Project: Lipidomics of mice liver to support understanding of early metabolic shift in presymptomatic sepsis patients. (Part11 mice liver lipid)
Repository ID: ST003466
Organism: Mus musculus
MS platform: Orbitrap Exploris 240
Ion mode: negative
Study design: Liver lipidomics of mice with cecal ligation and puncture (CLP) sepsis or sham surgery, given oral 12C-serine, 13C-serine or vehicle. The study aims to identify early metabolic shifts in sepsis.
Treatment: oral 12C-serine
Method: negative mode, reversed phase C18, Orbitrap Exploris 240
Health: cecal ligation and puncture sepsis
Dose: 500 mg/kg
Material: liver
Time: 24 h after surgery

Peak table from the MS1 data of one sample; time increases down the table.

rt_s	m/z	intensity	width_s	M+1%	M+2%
445	217.866	1.1e5	6	-	-
445	229.920	1.1e5	5	-	-
445	239.949	1.1e5	9	-	-
445	205.840	1.1e5	7	-	-
445	504.135	8.5e4	7	-	-
445	378.918	8.5e4	4	-	-
445	310.931	8.3e4	8	-	-
445	372.901	7.7e4	7	-	-
445	255.822	7.0e4	4	-	-
445	347.020	6.4e4	8	-	-
445	341.049	3.0e5	8	-	-
445	252.996	2.1e5	9	-	-
445	242.943	1.9e5	8	-	-
445	288.936	1.6e5	7	-	-
445	208.977	1.2e5	9	-	-
445	848.482	1.1e5	17	59	-
445	248.960	9.8e4	11	-	-
445	440.888	8.9e4	7	-	-
445	492.109	7.5e4	6	-	-
445	271.921	7.2e4	7	-	-
445	434.872	6.6e4	5	-	-
445	909.461	6.3e4	4	-	-
446	886.490	1.7e5	5	-	-
446	1054.457	1.3e5	6	-	-
446	207.837	1.0e5	5	-	-
446	308.908	8.1e4	5	-	-
446	972.505	7.8e4	5	-	-
446	467.189	7.3e4	7	-	-
446	565.281	7.3e4	9	-	-
446	258.952	6.8e4	7	-	-
446	1066.496	6.7e4	5	-	-
446	495.245	6.5e4	10	-	-
446	257.955	6.4e4	6	-	-
446	1002.441	6.1e4	6	-	-
446	767.531	6.1e4	8	-	-
446	212.946	6.0e4	7	-	-
447	986.468	3.1e5	7	75	-
447	988.548	2.2e5	8	46	-
447	903.149	1.3e5	5	-	-
447	1118.507	1.2e5	5	46	-
447	261.892	9.3e4	5	-	-
447	1030.456	8.4e4	9	58	51
447	911.534	8.1e4	5	57	-
447	543.224	7.6e4	7	-	-
447	494.106	7.2e4	5	-	-
447	1116.425	7.0e4	5	-	-
447	1004.522	6.2e4	7	-	-
447	970.493	6.0e4	6	-	-
447	842.546	3.1e5	8	-	-
447	749.581	2.6e5	7	50	-
447	1050.521	1.9e5	8	63	-
447	896.185	1.5e5	4	72	64
447	904.540	1.4e5	8	-	-
447	833.512	1.3e5	7	-	-
447	502.138	1.3e5	7	-	-
447	815.505	1.2e5	4	-	-
447	869.565	1.2e5	9	-	-
447	1048.440	1.0e5	6	86	-
447	905.147	9.8e4	4	71	-
447	222.028	9.2e4	9	-	-
447	225.897	8.3e4	9	-	-
447	313.054	7.7e4	7	-	-
447	940.472	7.7e4	7	-	-
447	211.949	7.4e4	8	-	-
447	932.104	6.9e4	3	-	-
447	979.447	6.3e4	2	-	-
448	924.497	3.3e5	7	62	41
448	648.482	3.0e5	6	50	-
448	947.182	2.7e5	5	61	63
448	929.537	1.6e5	7	-	-
448	872.486	1.4e5	6	80	-
448	597.484	1.2e5	3	-	-
448	1018.484	8.4e4	6	-	-
448	1122.444	8.0e4	5	-	-
448	1112.491	7.4e4	6	-	-
448	1047.437	6.1e4	4	-	-
449	869.165	3.4e5	5	87	107
449	864.572	2.4e5	9	50	-
449	894.476	2.1e5	18	-	-
449	991.505	1.4e5	4	-	-
449	570.465	1.4e5	5	46	-
449	951.498	1.3e5	15	-	-
449	902.505	1.2e5	7	76	-
449	904.150	9.6e4	5	-	-
449	1055.458	8.9e4	6	-	-
449	653.088	7.9e4	5	-	-
449	928.504	1.1e5	3	-	-
449	734.535	9.5e4	3	-	-
449	300.013	6.2e4	9	-	-
450	815.178	2.0e5	7	78	-
450	966.553	1.0e5	9	-	-
450	1130.461	1.0e5	4	-	-
451	937.542	1.5e5	14	-	-
451	727.108	3.7e5	7	-	-
451	950.493	2.5e5	16	-	-
452	728.108	3.0e5	6	63	-
452	791.142	2.9e5	8	56	29
452	1063.481	1.4e5	4	-	-
452	810.479	8.7e4	5	-	-
453	989.493	1.4e5	16	-	-
